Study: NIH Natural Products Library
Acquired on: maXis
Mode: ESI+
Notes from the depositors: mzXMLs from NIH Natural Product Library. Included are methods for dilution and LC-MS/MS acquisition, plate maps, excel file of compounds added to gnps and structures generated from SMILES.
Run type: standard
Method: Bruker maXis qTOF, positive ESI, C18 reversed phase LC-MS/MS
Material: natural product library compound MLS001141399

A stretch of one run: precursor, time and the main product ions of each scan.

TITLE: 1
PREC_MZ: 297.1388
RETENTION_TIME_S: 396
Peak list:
'107.0824','49'
'139.9586','40'
'141.0887','53'
'144.9627','100'
'199.1133','28'
'224.8716','5'
'235.9950','32'
'281.1073','32'

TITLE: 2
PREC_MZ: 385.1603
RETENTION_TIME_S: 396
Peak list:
'109.0687','100'
'112.9585','71'
'133.0621','56'
'153.0556','65'
'209.1561','56'
'235.1488','65'
'250.1240','10'
'264.8711','10'
'309.2073','94'
'357.9971','48'
'368.8061','67'

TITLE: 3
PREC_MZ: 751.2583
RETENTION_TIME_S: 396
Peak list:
'173.1359','32'
'197.9747','25'
'217.0996','25'
'235.1396','25'
'237.1245','28'
'283.2638','26'
'324.9220','32'
'331.1545','29'
'334.7789','25'
'371.1528','28'
'413.1881','25'
'465.2583','34'
'535.1356','28'
'538.4120','34'
'539.6062','31'
'577.6804','26'
'654.3375','28'
'656.1512','25'
'694.3829','25'
'695.3168','25'
'697.3546','27'
'709.3713','100'
'710.3820','52'
'711.3715','35'
'711.4374','32'
'712.3780','45'
'748.4893','26'
'749.6160','25'

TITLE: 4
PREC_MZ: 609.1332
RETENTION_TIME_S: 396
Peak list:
'123.1169','64'
'156.9931','74'
'193.0878','77'
'216.9794','41'
'240.9184','60'
'259.2522','68'
'292.8500','64'
'313.8428','40'
'323.2023','70'
'339.1594','45'
'348.2323','77'
'352.1691','100'
'365.8575','53'
'377.1777','40'
'396.2049','77'
'434.2069','70'
'459.3273','64'
'460.2534','74'
'473.3381','55'
'492.1494','47'
'537.2693','68'
'537.3961','53'
'538.4016','68'
'539.3710','77'
'540.0825','36'
'605.4155','43'
'606.4020','92'
'607.4189','58'

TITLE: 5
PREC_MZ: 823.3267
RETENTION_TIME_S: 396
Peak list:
'175.9705','7'
'185.0643','8'
'241.9266','8'
'243.9320','7'
'270.9760','8'
'288.9233','7'
'305.1591','6'
'309.2060','8'
'311.0636','8'
'311.2509','14'
'312.2547','6'
'321.8762','6'
'329.1150','6'
'364.3059','7'
'417.2604','8'
'442.7880','6'
'483.1615','7'
'519.3014','8'
'535.1033','8'
'537.3954','100'
'537.5001','6'
'538.2986','7'
'538.3953','41'
'539.3961','27'
'540.3784','6'
'541.6470','7'
'562.8378','7'
'598.1895','7'

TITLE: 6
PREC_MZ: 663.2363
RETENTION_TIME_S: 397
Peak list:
'189.0492','56'
'199.0936','59'
'220.9995','71'
'233.0901','58'
'236.0896','77'
'270.0920','56'
'351.0836','71'
'371.1467','61'
'376.2659','71'
'377.2394','58'
'386.1807','73'
'391.1107','62'
'409.9699','64'
'425.9190','70'
'450.1598','58'
'463.0627','73'
'481.2649','100'
'486.2724','65'
'505.1709','61'
'528.9791','76'
'533.1666','71'
'537.3983','74'
'547.1589','82'
'551.3428','61'
'562.6724','58'
'613.4336','56'
'645.4733','71'
'647.9584','61'

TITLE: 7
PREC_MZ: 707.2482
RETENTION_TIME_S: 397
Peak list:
'151.0676','38'
'158.9542','51'
'211.1497','49'
'226.9596','53'
'300.2079','59'
'355.2682','49'
'358.2606','34'
'399.1894','36'
'410.3730','67'
'413.7383','52'
'435.1652','40'
'449.2524','71'
'484.9961','52'
'487.3878','49'
'518.1317','69'
'528.0777','40'
'534.4265','36'
'537.3969','100'
'538.3723','34'
'544.7314','33'
'619.3928','36'
'620.3591','37'
'648.6273','66'
'650.4584','37'
'662.3085','36'
'662.8464','47'
'698.5636','37'
'702.5355','33'

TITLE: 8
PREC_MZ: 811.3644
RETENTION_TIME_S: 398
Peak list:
'143.0172','14'
'169.9738','10'
'216.9177','13'
'226.9386','10'
'297.2369','40'
'298.2382','13'
'299.9804','12'
'358.1589','8'
'363.1822','11'
'386.2687','16'
'416.9345','12'
'439.1434','13'
'477.2691','8'
'486.9880','12'
'488.8169','8'
'511.1199','9'
'521.1169','8'
'537.3974','100'
'538.3928','22'
'538.8249','8'
'539.3973','22'
'540.3895','10'
'540.7717','10'
'540.9290','11'
'606.7676','13'
'729.2239','9'
'729.4550','11'
'811.3724','9'

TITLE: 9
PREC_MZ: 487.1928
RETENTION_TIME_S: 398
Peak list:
'133.0666','98'
'222.9061','47'
'223.0933','55'
'246.0799','71'
'250.1176','42'
'297.1707','60'
'298.8680','75'
'309.2274','49'
'345.2821','16'
'345.7260','13'
'352.0420','58'
'366.1467','69'
'377.8736','47'
'378.1793','65'
'401.1841','65'
'419.1849','58'
'420.1839','100'
'437.1729','65'
'438.9807','75'
'468.3154','53'

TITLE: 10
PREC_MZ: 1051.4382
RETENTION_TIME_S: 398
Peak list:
'537.3947','100'
'538.3965','35'
'539.3956','10'
'540.3973','2'

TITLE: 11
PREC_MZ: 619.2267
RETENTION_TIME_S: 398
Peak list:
'102.0718','34'
'164.9286','33'
'167.0414','32'
'186.9424','31'
'224.9550','44'
'226.9441','25'
'229.9979','27'
'233.0505','25'
'235.9581','28'
'240.7947','29'
'240.9578','100'
'242.9576','60'
'337.1754','28'
'355.8423','28'
'370.2137','25'
'389.9032','26'
'409.1433','35'
'411.1393','26'
'413.1393','25'
'413.2028','24'
'459.2118','34'
'471.4085','25'
'481.1683','28'
'485.9519','31'
'526.8068','23'
'537.3959','50'
'577.3417','57'
'580.3361','23'

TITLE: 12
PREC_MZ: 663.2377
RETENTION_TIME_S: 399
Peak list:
'229.1355','66'
'311.2845','48'
'316.3014','60'
'343.1151','63'
'367.7788','61'
'375.2203','58'
'376.2472','100'
'385.1898','58'
'389.1721','66'
'409.1722','64'
'430.7257','61'
'455.1435','79'
'475.2926','55'
'481.2668','60'
'487.2514','56'
'519.0833','61'
'537.3987','60'
'538.4044','47'
'539.4024','66'
'556.1009','71'
'565.4089','60'
'591.3113','50'
'607.2626','55'
'614.2766','52'
'626.8050','66'
'660.3992','68'
'660.9056','52'
'661.4174','84'

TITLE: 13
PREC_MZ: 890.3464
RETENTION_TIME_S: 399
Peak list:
'96.0350','7'
'122.9248','7'
'155.1406','6'
'164.1040','7'
'182.1193','8'
'183.9314','7'
'214.9669','5'
'262.1119','6'
'264.1153','6'
'265.1171','11'
'265.9636','6'
'267.9635','5'
'288.9194','6'
'290.9082','5'
'316.2275','6'
'369.0160','5'
'369.2065','7'
'374.2361','7'
'375.2357','13'
'376.2447','100'
'377.2480','27'
'378.2419','16'
'378.2703','6'
'379.2560','5'
'537.3937','25'
'538.3951','16'
'539.3915','9'
'557.3923','7'

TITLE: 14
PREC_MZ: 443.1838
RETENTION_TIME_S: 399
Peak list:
'139.0910','63'
'147.1161','71'
'178.8439','41'
'185.1264','27'
'200.8610','53'
'204.0980','40'
'266.2525','49'
'296.8174','54'
'311.3010','100'
'322.7513','27'
'339.1078','40'
'354.3647','64'
'365.1533','29'
'375.1779','39'
'385.1819','41'
'386.9456','40'
'440.3327','47'
'441.3398','29'

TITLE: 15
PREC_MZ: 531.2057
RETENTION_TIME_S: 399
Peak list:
'122.1053','18'
'126.9579','58'
'143.0143','66'
'144.9707','67'
'161.0310','51'
'161.1371','51'
'166.1372','56'
'178.0145','48'
'211.0600','60'
'218.9685','56'
'234.9960','53'
'260.8053','51'
'274.8027','40'
'311.2564','70'
'342.2818','81'
'376.2580','60'
'385.1636','100'
'386.1747','55'
'462.4760','36'
'483.3974','40'
'529.3864','62'
'529.4185','48'

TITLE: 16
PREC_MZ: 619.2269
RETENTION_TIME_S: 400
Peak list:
'182.8881','20'
'185.9070','22'
'186.9478','25'
'208.8393','27'
'225.9500','21'
'230.0249','29'
'240.9582','100'
'241.9680','34'
'242.9665','37'
'244.9570','22'
'247.0923','23'
'258.0163','20'
'374.9579','21'
'376.2423','26'
'385.1817','27'
'409.1397','38'
'411.1406','35'
'436.2490','22'
'437.2414','22'
'458.1799','23'
'505.2912','21'
'537.3932','82'
'561.2893','22'
'561.8506','22'
'577.3297','40'
'579.3248','29'
'580.3481','25'
'594.9025','34'

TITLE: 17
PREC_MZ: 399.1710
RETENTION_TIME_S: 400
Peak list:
'109.0519','72'
'150.9769','80'
'178.9476','83'
'229.0751','61'
'283.2595','100'
'285.1020','65'
'296.1557','70'
'296.7863','54'
'311.2843','30'
'312.2964','89'
'344.3541','11'
'357.1536','70'
'379.3099','76'

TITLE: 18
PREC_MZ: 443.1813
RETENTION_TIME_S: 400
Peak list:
'178.0754','100'
'194.1205','100'
'195.9382','85'
'216.9790','63'
'231.2006','44'
'238.7820','49'
'243.2374','63'
'255.2329','98'
'271.2312','46'
'292.1551','44'
'338.8914','54'
'380.1127','56'
'401.1518','83'
'441.2767','85'

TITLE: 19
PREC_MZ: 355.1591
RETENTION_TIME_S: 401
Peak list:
'98.9669','98'
'102.0858','78'
'113.0768','47'
'117.0669','38'
'200.8637','89'
'311.1474','71'
'313.2115','82'
'330.1877','100'
'353.3947','96'

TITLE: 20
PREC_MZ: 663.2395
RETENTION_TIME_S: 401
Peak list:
'135.0043','80'
'143.1120','100'
'152.9987','94'
'218.9153','63'
'218.9713','78'
'226.9413','63'
'240.9242','75'
'261.1524','76'
'264.0324','57'
'321.8721','71'
'356.2589','57'
'391.1851','57'
'405.8293','76'
'433.2032','67'
'440.8755','57'
'458.4526','78'
'506.3073','67'
'516.4427','61'
'524.8394','61'
'531.4670','75'
'543.3567','67'
'545.3813','59'
'594.3395','75'
'601.3763','67'
'603.3448','57'
'605.3362','82'
'610.8035','69'
'655.5233','57'

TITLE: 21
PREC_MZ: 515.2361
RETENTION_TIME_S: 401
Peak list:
'96.9733','3'
'100.8708','9'
'104.9996','9'
'106.9443','4'
'115.0216','23'
'116.0270','8'
'117.0174','12'
'117.0755','5'
'131.8547','6'
'133.0308','19'
'134.1615','8'
'143.0156','100'
'144.0185','14'
'144.8100','5'
'145.0153','8'
'146.0389','4'
'161.0275','12'
'166.0652','4'
'169.1986','10'
'216.9907','7'
'242.9270','6'
'277.0869','4'
'301.2671','7'
'335.0879','6'
'358.8819','8'
'385.1580','6'
'457.2259','5'
'513.4126','5'

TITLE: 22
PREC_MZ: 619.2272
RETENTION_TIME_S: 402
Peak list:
'105.8828','33'
'117.8953','27'
'147.1256','33'
'159.0317','32'
'168.9335','24'
'182.9392','30'
'240.9612','100'
'240.9890','34'
'242.9484','38'
'242.9570','34'
'242.9663','27'
'316.0993','26'
'348.0868','31'
'373.1101','28'
'409.1416','78'
'411.1451','60'
'412.1200','29'
'437.4135','31'
'506.1144','34'
'531.1502','24'
'537.3956','70'
'538.2190','25'
'577.3234','68'
'578.3744','26'
'579.3585','32'
'580.3372','30'
'581.3445','27'
'589.8880','29'

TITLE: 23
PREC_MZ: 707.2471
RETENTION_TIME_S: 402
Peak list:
'133.9956','75'
'177.1046','56'
'184.8985','100'
'214.9695','66'
'283.1024','86'
'359.6741','48'
'371.1559','52'
'391.3109','63'
'394.1744','73'
'413.3127','80'
'432.2921','66'
'439.1385','58'
'445.2404','52'
'478.9830','84'
'479.1921','50'
'480.8272','66'
'518.8469','66'
'537.3937','64'
'538.4117','66'
'538.5839','63'
'540.3774','53'
'541.3171','67'
'566.1326','47'
'621.5038','47'
'625.3351','64'
'659.3349','58'
'686.0417','55'
'705.5551','53'

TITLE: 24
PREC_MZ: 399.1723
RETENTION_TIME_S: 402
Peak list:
'100.0768','71'
'107.0843','100'
'161.1369','94'
'263.2406','90'
'283.2665','37'
'287.1183','82'
'315.1128','96'
'323.1193','41'

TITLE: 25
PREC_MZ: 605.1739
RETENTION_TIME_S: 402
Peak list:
'129.9760','26'
'192.0214','27'
'193.0570','19'
'201.2276','14'
'216.9203','25'
'220.9832','36'
'253.0626','21'
'264.9839','24'
'281.9048','10'
'323.1587','22'
'331.8931','13'
'349.1793','12'
'359.7383','24'
'368.1520','25'
'439.5265','19'
'457.0854','28'
'537.3900','100'
'537.9605','10'
'538.3877','34'
'539.3971','27'
'539.4341','18'
'542.1602','12'
'558.7034','24'
'573.8587','19'
'580.7543','13'
'582.3718','22'
'588.3572','18'
'603.4085','17'

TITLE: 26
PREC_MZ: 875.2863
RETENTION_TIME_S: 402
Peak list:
'109.1122','14'
'129.9828','18'
'133.0652','20'
'174.0271','16'
'184.8798','14'
'189.1350','20'
'190.1300','18'
'215.0279','16'
'215.1797','18'
'219.1361','17'
'226.9512','44'
'229.2226','18'
'255.0707','14'
'266.9964','16'
'355.2790','17'
'358.1499','17'
'361.1747','93'
'362.1842','20'
'363.1702','14'
'364.1950','17'
'365.1371','23'
'381.2814','14'
'385.1463','15'
'460.0347','15'
'537.3918','100'
'538.3985','63'
'539.3938','32'
'539.4294','15'

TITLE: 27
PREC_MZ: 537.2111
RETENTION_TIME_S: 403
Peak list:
'108.0400','57'
'110.9745','64'
'125.9797','43'
'145.0137','48'
'162.9775','57'
'182.9850','58'
'202.0472','51'
'205.0428','55'
'216.9802','87'
'234.9988','42'
'245.1189','48'
'245.9859','43'
'250.0763','49'
'265.2465','45'
'273.7905','51'
'298.6818','44'
'327.0343','55'
'369.1074','51'
'369.2052','100'
'370.2133','49'
'388.9326','50'
'396.1922','47'
'420.1547','55'
'508.1852','44'
'524.2968','50'
'526.2263','44'
'528.7815','60'
'534.3931','77'

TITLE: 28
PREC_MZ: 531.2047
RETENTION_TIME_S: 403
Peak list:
'105.0632','33'
'107.0863','34'
'118.0942','33'
'132.0765','32'
'143.0155','100'
'145.0137','38'
'161.0233','40'
'162.9713','37'
'201.1062','50'
'216.9878','35'
'243.7218','48'
'247.7590','33'
'295.0640','39'
'297.2732','35'
'308.8695','39'
'312.3561','37'
'349.1828','93'
'375.2622','38'
'413.1388','45'
'429.2807','50'
'478.5562','66'
'493.3192','33'
'507.7635','32'
'511.9880','40'
'519.7268','32'
'528.4246','42'
'529.4178','41'
'529.5552','38'

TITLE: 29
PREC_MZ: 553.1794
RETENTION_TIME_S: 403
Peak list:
'143.0836','63'
'175.0289','88'
'178.0010','92'
'233.0867','56'
'244.1352','88'
'269.0982','69'
'277.1466','42'
'301.9135','65'
'313.1833','100'
'315.7845','50'
'339.1258','29'
'347.1554','75'
'375.1659','21'
'388.2578','35'
'437.1930','69'
'444.2332','58'
'465.2317','44'
'467.3333','56'
'471.3043','65'
'473.3589','85'
'497.0838','63'
'522.7348','35'
'529.3766','75'
'547.4281','63'
'550.3004','71'
'550.5479','67'
'551.3557','50'
'551.6310','90'

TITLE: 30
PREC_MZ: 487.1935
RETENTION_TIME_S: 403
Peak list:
'158.9590','76'
'171.8026','61'
'191.1812','63'
'219.1071','65'
'233.9626','50'
'236.9341','89'
'261.1330','56'
'261.9505','69'
'262.0472','52'
'273.0237','52'
'280.8733','70'
'305.1548','94'
'311.8708','59'
'328.8039','93'
'338.1552','100'
'338.7557','87'
'344.7197','50'
'359.3798','59'
'376.1765','70'
'413.2561','63'
'423.8179','76'
'440.0232','70'
'440.2946','56'
'452.6752','59'
'469.2886','70'
'472.8913','67'
'485.2146','50'
'485.3593','83'

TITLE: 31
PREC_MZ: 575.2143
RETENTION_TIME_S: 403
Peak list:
'158.1570','35'
'168.9364','45'
'172.9052','50'
'188.1415','48'
'221.1205','46'
'222.9548','34'
'240.9525','69'
'242.9612','100'
'260.2364','34'
'264.1746','30'
'280.0966','46'
'282.2626','30'
'287.9790','36'
'306.3597','32'
'306.9138','32'
'343.2063','39'
'357.1572','30'
'372.1612','27'
'404.2029','26'
'409.1613','30'
'410.1466','29'
'459.2795','28'
'473.4455','40'
'516.3191','33'
'517.1981','33'
'571.7724','32'
'572.2968','31'
'573.3494','44'

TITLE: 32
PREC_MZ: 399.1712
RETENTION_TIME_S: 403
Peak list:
'132.0925','50'
'165.1278','38'
'177.7993','70'
'244.0824','45'
'258.9890','52'
'271.1032','60'
'275.8757','33'
'280.1899','33'
'281.1836','68'
'283.2735','65'
'285.1119','65'
'311.2947','53'
'329.2407','100'
'355.6880','8'
'381.2814','25'
'397.2189','58'
'397.4530','48'

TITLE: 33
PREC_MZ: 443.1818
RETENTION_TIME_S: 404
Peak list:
'112.8969','34'
'161.0864','98'
'197.1351','96'
'209.1154','60'
'215.1301','98'
'234.9934','79'
'253.1608','100'
'253.2653','26'
'260.8211','21'
'261.1362','49'
'319.1889','91'
'335.3029','45'
'359.1421','77'
'385.1737','57'
'394.9651','11'
'406.2502','55'
'409.1637','83'
'414.0900','11'
'443.1767','38'

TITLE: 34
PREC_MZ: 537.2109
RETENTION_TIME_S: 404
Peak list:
'124.9343','33'
'128.9888','35'
'144.9597','32'
'163.9715','32'
'172.0638','43'
'209.0927','45'
'211.1034','37'
'219.2337','36'
'234.8588','33'
'234.9974','34'
'257.7864','35'
'276.9813','36'
'326.1391','30'
'362.3027','33'
'367.9311','32'
'369.1652','30'
'369.2123','100'
'370.2006','44'
'385.1855','39'
'386.1690','31'
'418.9078','31'
'447.5496','36'
'461.8984','38'
'487.3350','36'
'532.5922','32'
'535.2641','34'
'535.3167','45'
'537.2090','34'

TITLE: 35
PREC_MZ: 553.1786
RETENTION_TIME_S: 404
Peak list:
'175.1345','43'
'177.1075','76'
'202.8602','67'
'205.0801','78'
'232.1308','67'
'255.0742','70'
'262.1345','80'
'273.1556','57'
'277.0542','87'
'277.1569','59'
'280.1602','83'
'290.1382','76'
'294.1284','98'
'313.1805','83'
'321.9188','100'
'383.1730','59'
'384.2451','33'
'391.1657','57'
'392.7221','54'
'487.3701','57'
'505.8196','41'
'544.8010','33'
'550.6373','48'
'551.3467','76'
'551.4202','83'

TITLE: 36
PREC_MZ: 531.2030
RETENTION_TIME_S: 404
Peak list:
'115.0245','63'
'143.0152','100'
'144.0209','57'
'173.0756','53'
'272.8300','7'
'325.2591','49'
'331.2083','30'
'342.0904','43'
'349.1816','51'
'356.7289','60'
'397.1678','34'
'403.2157','43'
'411.4218','43'
'429.2936','13'
'435.2502','7'
'442.3522','19'
'448.2783','60'
'474.8805','43'
'484.7812','56'
'529.3727','19'

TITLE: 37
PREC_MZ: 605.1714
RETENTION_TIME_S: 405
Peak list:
'97.9027','17'
'202.9736','26'
'250.1837','18'
'283.0995','18'
'284.9107','11'
'354.3684','17'
'369.2072','25'
'385.1731','14'
'386.1865','17'
'387.1728','18'
'433.2781','17'
'456.0357','14'
'465.2615','16'
'469.2849','13'
'524.9675','15'
'531.0867','12'
'536.6925','20'
'537.3897','100'
'538.1967','15'
'538.3993','44'
'538.4783','23'
'539.3973','14'
'540.3643','9'
'541.3085','13'
'566.2469','20'
'570.8502','18'
'603.3160','17'
'603.4047','43'

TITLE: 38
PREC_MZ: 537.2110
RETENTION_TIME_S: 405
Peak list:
'144.9612','59'
'154.1235','43'
'155.0688','40'
'171.0680','64'
'173.0789','43'
'176.2264','47'
'216.9912','45'
'217.1702','46'
'225.1462','45'
'226.9596','40'
'239.0838','43'
'247.0832','59'
'260.1726','44'
'286.1496','61'
'287.1593','47'
'307.1410','47'
'327.3084','55'
'338.3937','46'
'369.1500','51'
'369.2063','100'
'370.2104','39'
'381.2043','57'
'385.1938','44'
'407.2905','43'
'418.9201','44'
'430.5153','40'
'526.3869','45'
'535.3315','46'

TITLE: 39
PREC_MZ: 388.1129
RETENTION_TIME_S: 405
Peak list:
'105.0715','34'
'110.9306','21'
'120.0795','43'
'120.9622','39'
'133.0896','52'
'133.1080','32'
'134.0972','23'
'135.8800','25'
'148.1115','62'
'149.0876','23'
'149.1084','31'
'150.0907','30'
'158.0897','23'
'166.1161','36'
'167.0981','24'
'169.1083','25'
'173.1385','23'
'176.1106','49'
'177.1102','21'
'178.1075','28'
'194.1158','48'
'212.1197','20'
'216.1022','22'
'276.1243','100'
'278.1154','21'
'328.2416','21'
'329.2252','23'
'385.2792','21'

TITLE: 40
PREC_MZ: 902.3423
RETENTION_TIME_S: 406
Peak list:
'167.1092','2'
'176.1056','4'
'212.1269','3'
'276.1216','10'
'277.1191','3'
'328.2234','2'
'385.1764','6'
'388.2461','100'
'389.2487','26'
'390.2528','2'
'537.3920','18'
'538.3975','11'
'539.3990','5'

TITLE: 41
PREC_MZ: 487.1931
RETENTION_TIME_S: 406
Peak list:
'109.1040','72'
'112.0170','70'
'122.1009','100'
'177.1288','52'
'184.0422','72'
'188.9699','96'
'205.7905','30'
'305.1525','56'
'306.0502','61'
'334.2037','67'
'365.1344','72'
'367.8739','39'
'379.2212','78'
'389.6676','39'
'390.0055','50'
'397.1997','76'
'447.4214','9'
'458.9433','83'
'484.2776','78'
'484.4878','96'
'485.0014','48'

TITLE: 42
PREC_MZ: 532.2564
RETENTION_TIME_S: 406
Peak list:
'104.9981','32'
'126.1005','46'
'133.0276','25'
'142.9696','23'
'143.0152','100'
'144.0204','36'
'145.0091','28'
'161.0185','26'
'198.9700','28'
'211.0081','21'
'234.9931','24'
'243.1539','30'
'271.1397','28'
'298.0600','17'
'326.1536','27'
'372.1694','40'
'385.1782','21'
'387.1651','28'
'403.1774','31'
'450.1641','20'
'455.2202','13'
'471.5297','20'
'475.3362','25'
'479.4892','22'
'520.0095','29'
'521.6168','26'
'530.3167','31'
'530.6421','22'

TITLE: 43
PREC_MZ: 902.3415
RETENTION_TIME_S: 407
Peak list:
'148.1133','3'
'176.1062','5'
'192.8857','2'
'194.1180','3'
'261.2361','2'
'276.1193','9'
'322.0900','2'
'385.1761','5'
'388.2455','100'
'389.2479','35'
'390.2591','4'
'537.3922','26'
'538.3984','10'
'539.3916','2'

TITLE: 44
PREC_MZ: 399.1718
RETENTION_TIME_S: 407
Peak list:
'97.9696','71'
'156.1934','82'
'205.8531','96'
'217.1081','73'
'259.0596','100'
'268.1393','84'
'283.2576','82'
'303.3435','27'
'333.1636','33'
'336.2914','64'
'374.1914','38'
'377.8307','29'
'396.4619','53'
'396.8265','44'
'397.2787','47'

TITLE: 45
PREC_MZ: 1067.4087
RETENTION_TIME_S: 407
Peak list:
'108.8899','12'
'158.9610','12'
'265.9505','14'
'285.8384','10'
'313.1879','10'
'366.8817','10'
'385.1791','15'
'397.1517','11'
'399.2089','15'
'399.8693','12'
'467.2388','11'
'468.8449','9'
'469.9660','10'
'491.8661','9'
'501.2639','11'
'521.1528','11'
'537.3906','20'
'540.3964','14'
'553.2928','11'
'553.3705','100'
'554.3718','57'
'555.3895','11'
'555.4515','11'
'556.3748','10'
'557.3845','12'
'598.7097','10'
'623.1973','11'
'1031.7897','13'

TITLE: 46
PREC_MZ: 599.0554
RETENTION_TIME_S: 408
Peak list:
'100.0709','42'
'141.1665','36'
'217.9682','52'
'226.9500','36'
'232.1671','38'
'238.9902','91'
'254.0184','100'
'255.0104','42'
'283.9840','53'
'300.1904','61'
'311.1263','44'
'318.1303','44'
'333.2035','40'
'339.0748','69'
'341.0563','42'
'356.2139','41'
'357.0784','94'
'357.1076','40'
'366.2263','45'
'385.1829','48'
'389.2076','34'
'394.1707','34'
'439.8565','40'
'445.1189','51'
'541.2305','51'
'565.3140','59'
'570.3697','51'
'596.3741','39'

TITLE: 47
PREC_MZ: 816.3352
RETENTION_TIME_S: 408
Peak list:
'139.1754','3'
'214.0165','3'
'233.9232','3'
'274.9445','2'
'284.8433','2'
'302.1999','4'
'320.1284','3'
'330.0612','3'
'413.4384','4'
'417.1211','3'
'441.7787','3'
'450.3579','3'
'458.2013','3'
'474.7328','3'
'492.7582','4'
'496.8622','3'
'517.6104','3'
'519.4005','3'
'536.8351','2'
'536.8904','3'
'537.3942','100'
'537.6885','3'
'537.9655','3'
'538.3933','49'
'539.3918','12'
'539.6240','3'
'540.4031','5'
'812.5456','3'

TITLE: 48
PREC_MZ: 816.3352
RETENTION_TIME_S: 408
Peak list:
'216.9261','5'
'216.9818','3'
'269.0948','3'
'288.0093','3'
'302.1451','4'
'303.1492','3'
'305.2319','6'
'307.7057','3'
'357.1496','4'
'369.2071','3'
'419.6570','5'
'440.9003','4'
'443.4196','4'
'473.0254','3'
'473.8352','3'
'475.1357','4'
'498.8868','4'
'510.2870','3'
'521.7296','3'
'531.8613','4'
'535.1943','7'
'537.3927','100'
'538.3964','33'
'539.3907','5'
'539.3976','13'
'540.3875','3'
'624.9319','4'
'751.5500','4'

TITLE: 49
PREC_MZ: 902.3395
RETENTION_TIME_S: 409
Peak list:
'150.0636','15'
'176.1024','13'
'254.1021','14'
'265.7718','14'
'265.9600','14'
'274.1594','14'
'276.1194','28'
'277.1200','19'
'328.2287','15'
'331.1465','20'
'351.1755','18'
'377.2349','14'
'383.1685','13'
'385.1747','69'
'386.1842','18'
'388.2416','100'
'388.3126','16'
'389.2499','25'
'391.3148','13'
'503.3198','13'
'535.0469','15'
'537.2590','13'
'537.3905','89'
'537.4472','14'
'538.4005','38'
'539.3943','30'
'540.3913','17'
'574.3403','13'

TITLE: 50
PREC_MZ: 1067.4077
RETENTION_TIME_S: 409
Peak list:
'313.1750','11'
'335.2554','13'
'383.1997','9'
'396.7311','10'
'403.2750','11'
'417.8243','14'
'469.6551','15'
'537.3992','32'
'538.3944','10'
'539.4016','11'
'551.3746','11'
'553.1519','10'
'553.3662','100'
'553.4052','29'
'553.4496','10'
'554.2571','11'
'554.3705','31'
'555.3568','12'
'555.3893','11'
'556.2691','10'
'556.3470','10'
'556.3781','18'
'557.1566','10'
'600.8392','11'
'904.9359','11'
'926.8845','13'
'999.5239','9'
'1058.9501','9'

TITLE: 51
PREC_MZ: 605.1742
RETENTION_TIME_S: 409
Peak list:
'150.8154','21'
'162.9357','15'
'167.0412','21'
'180.9824','15'
'219.2510','16'
'223.0424','17'
'232.9985','25'
'239.0895','25'
'239.1726','9'
'265.1427','22'
'371.1290','24'
'421.5182','13'
'458.3415','13'
'473.2721','20'
'503.2305','20'
'528.4244','8'
'536.1017','13'
'537.3945','100'
'537.4701','22'
'537.6281','8'
'538.1451','12'
'538.3942','34'
'538.5468','22'
'538.6993','7'
'539.0620','11'
'539.3987','10'
'540.0166','13'
'603.4133','14'
